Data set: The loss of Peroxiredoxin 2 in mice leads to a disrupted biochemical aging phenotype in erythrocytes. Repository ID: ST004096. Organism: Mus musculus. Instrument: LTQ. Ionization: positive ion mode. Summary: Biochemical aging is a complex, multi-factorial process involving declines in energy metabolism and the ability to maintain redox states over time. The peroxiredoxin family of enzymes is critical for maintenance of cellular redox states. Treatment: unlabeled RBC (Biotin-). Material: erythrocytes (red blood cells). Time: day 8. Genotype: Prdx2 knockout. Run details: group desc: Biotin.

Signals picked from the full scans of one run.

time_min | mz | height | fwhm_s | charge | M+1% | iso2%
5.59 | 703.4 | 1.5e6 | 5 | 1 | 42 | 10
5.59 | 725.5 | 3.9e5 | 6 | 1 | 45 | 11
5.62 | 805.8 | 1.0e5 | 3 | - | - | -
5.63 | 808.5 | 1.4e5 | 6 | 1 | 44 | -
5.63 | 456.1 | 1.4e6 | 2 | 1 | 26 | 5
5.63 | 498.0 | 7.9e4 | 2 | - | - | -
5.64 | 461.3 | 2.2e5 | 2 | 1 | 28 | 19
5.65 | 482.2 | 7.8e4 | 3 | - | - | -
5.65 | 419.1 | 1.7e5 | 6 | 1 | 35 | -
5.65 | 394.5 | 1.3e5 | 3 | - | - | -
5.65 | 876.5 | 8.8e4 | 4 | 1 | 71 | -
5.66 | 828.5 | 2.2e5 | 9 | 1 | 55 | -
5.66 | 330.1 | 1.9e5 | 2 | 1 | 31 | -
5.66 | 830.5 | 1.2e5 | 4 | 1 | 56 | -
5.66 | 329.4 | 9.3e4 | 2 | - | - | -
5.67 | 441.4 | 7.9e4 | 6 | - | - | -
5.68 | 854.4 | 2.2e5 | 4 | 1 | 68 | 21
5.68 | 813.5 | 1.4e5 | 4 | 1 | 52 | -
5.68 | 823.6 | 8.9e4 | 4 | 1 | 60 | -
5.69 | 754.5 | 1.2e6 | 3 | 1 | 41 | 10
5.69 | 732.4 | 3.3e5 | 3 | 1 | 43 | 14
5.69 | 835.5 | 2.2e5 | 3 | 1 | 58 | 26
5.69 | 751.5 | 6.8e5 | 2 | 1 | 48 | -
5.69 | 729.4 | 3.1e5 | 2 | 1 | 42 | 21
5.69 | 832.5 | 1.3e5 | 4 | 1 | 56 | -
5.69 | 417.3 | 1.0e5 | 7 | - | - | -
5.71 | 804.5 | 1.7e6 | 3 | 1 | 44 | -
5.71 | 826.4 | 9.7e4 | 3 | 1 | 70 | -
5.73 | 810.7 | 1.0e5 | 7 | - | - | -
5.73 | 811.2 | 1.3e5 | 4 | - | - | -
5.73 | 810.3 | 1.2e5 | 4 | - | - | -
5.75 | 784.5 | 2.8e5 | 7 | - | - | -
5.75 | 840.5 | 9.1e4 | 5 | - | - | -
5.78 | 839.6 | 1.5e5 | 3 | - | - | -
5.78 | 782.4 | 2.2e6 | 6 | 1 | 46 | -
5.80 | 417.4 | 1.2e5 | 4 | - | - | -
5.80 | 411.2 | 9.0e4 | 14 | - | - | -
5.81 | 454.0 | 7.5e4 | 4 | - | - | -
5.82 | 411.8 | 1.0e5 | 15 | - | - | -
5.82 | 355.2 | 1.5e5 | 7 | - | - | -
5.83 | 180.9 | 1.1e5 | 13 | - | - | -
5.83 | 419.1 | 1.0e5 | 4 | 1 | 44 | -
5.84 | 102.2 | 3.4e5 | 9 | - | - | -
5.84 | 807.3 | 7.5e4 | 4 | - | - | -
5.84 | 808.5 | 5.7e5 | 3 | 1 | 53 | 19
5.84 | 830.5 | 1.7e5 | 3 | 1 | 53 | -
5.90 | 391.0 | 4.6e5 | 2 | 1 | 27 | -
5.90 | 413.3 | 8.0e4 | 2 | - | - | -
5.90 | 407.5 | 7.8e4 | 3 | - | - | -
5.90 | 759.5 | 1.0e6 | 7 | 1 | 27 | 8
5.94 | 758.5 | 2.5e6 | 7 | - | - | -
5.94 | 780.5 | 4.7e5 | 8 | 1 | 46 | -
5.99 | 806.9 | 6.7e6 | 3 | - | - | -
5.99 | 411.7 | 2.8e6 | 3 | 1 | 13 | -
5.99 | 454.0 | 1.1e6 | 4 | 1 | 27 | 5
5.99 | 810.1 | 9.0e5 | 3 | - | - | -
5.99 | 705.5 | 2.0e5 | 3 | 1 | 25 | 9
5.99 | 801.5 | 1.4e5 | 3 | - | - | -
6.00 | 395.1 | 1.9e7 | 3 | 1 | 25 | 4
6.00 | 811.0 | 6.4e6 | 3 | 1 | 57 | 17
6.00 | 807.5 | 2.7e6 | 3 | 1 | 13 | -
6.00 | 784.5 | 2.4e6 | 2 | 1 | 44 | 12
6.00 | 803.4 | 1.6e6 | 3 | - | - | -
6.00 | 417.3 | 1.1e6 | 3 | 1 | 28 | -
6.00 | 410.0 | 4.6e5 | 4 | - | - | -
6.00 | 815.4 | 3.3e5 | 3 | 1 | 62 | -
6.00 | 495.8 | 1.7e5 | 2 | - | - | -
6.01 | 409.6 | 3.9e5 | 2 | - | - | -
6.01 | 802.0 | 2.0e5 | 4 | - | - | -
6.01 | 825.9 | 1.6e5 | 3 | - | - | -
6.01 | 408.5 | 1.4e5 | 3 | - | - | -
6.01 | 796.6 | 7.5e4 | 4 | - | - | -
6.02 | 802.7 | 2.9e5 | 3 | - | - | -
6.02 | 453.3 | 2.6e5 | 4 | - | - | -
6.02 | 826.5 | 2.5e5 | 3 | - | - | -
6.02 | 827.5 | 2.2e5 | 3 | 1 | 33 | -
6.02 | 800.7 | 1.3e5 | 3 | - | - | -
6.02 | 824.9 | 1.2e5 | 2 | - | - | -
6.02 | 829.2 | 8.7e4 | 4 | - | - | -
6.02 | 817.8 | 7.9e4 | 4 | 1 | 82 | -
6.02 | 809.7 | 2.6e5 | 2 | - | - | -
6.03 | 426.2 | 9.2e4 | 5 | - | - | -
6.03 | 801.1 | 8.7e4 | 2 | - | - | -
6.04 | 834.6 | 7.7e4 | 4 | - | - | -
6.05 | 160.9 | 1.7e5 | 8 | 1 | 7 | -
6.07 | 391.0 | 1.9e5 | 8 | 1 | 34 | -
6.10 | 409.1 | 1.4e5 | 2 | - | - | -
6.10 | 204.7 | 4.3e5 | 10 | - | - | -
6.10 | 208.6 | 1.9e5 | 14 | - | - | -
6.10 | 207.8 | 8.9e4 | 4 | - | - | -
6.10 | 326.7 | 8.1e4 | 5 | - | - | -
6.11 | 176.9 | 3.0e5 | 14 | - | - | -
6.11 | 328.7 | 8.3e4 | 4 | - | - | -
6.12 | 172.9 | 8.1e5 | 14 | - | - | -
6.12 | 206.0 | 1.2e5 | 14 | - | - | -
6.12 | 174.9 | 5.0e5 | 14 | - | - | -
6.12 | 203.9 | 1.0e5 | 4 | - | - | -
6.13 | 206.7 | 3.0e5 | 5 | - | - | -
6.13 | 788.3 | 2.6e5 | 2 | 1 | 44 | 15
6.13 | 766.5 | 2.4e5 | 4 | 1 | 54 | -
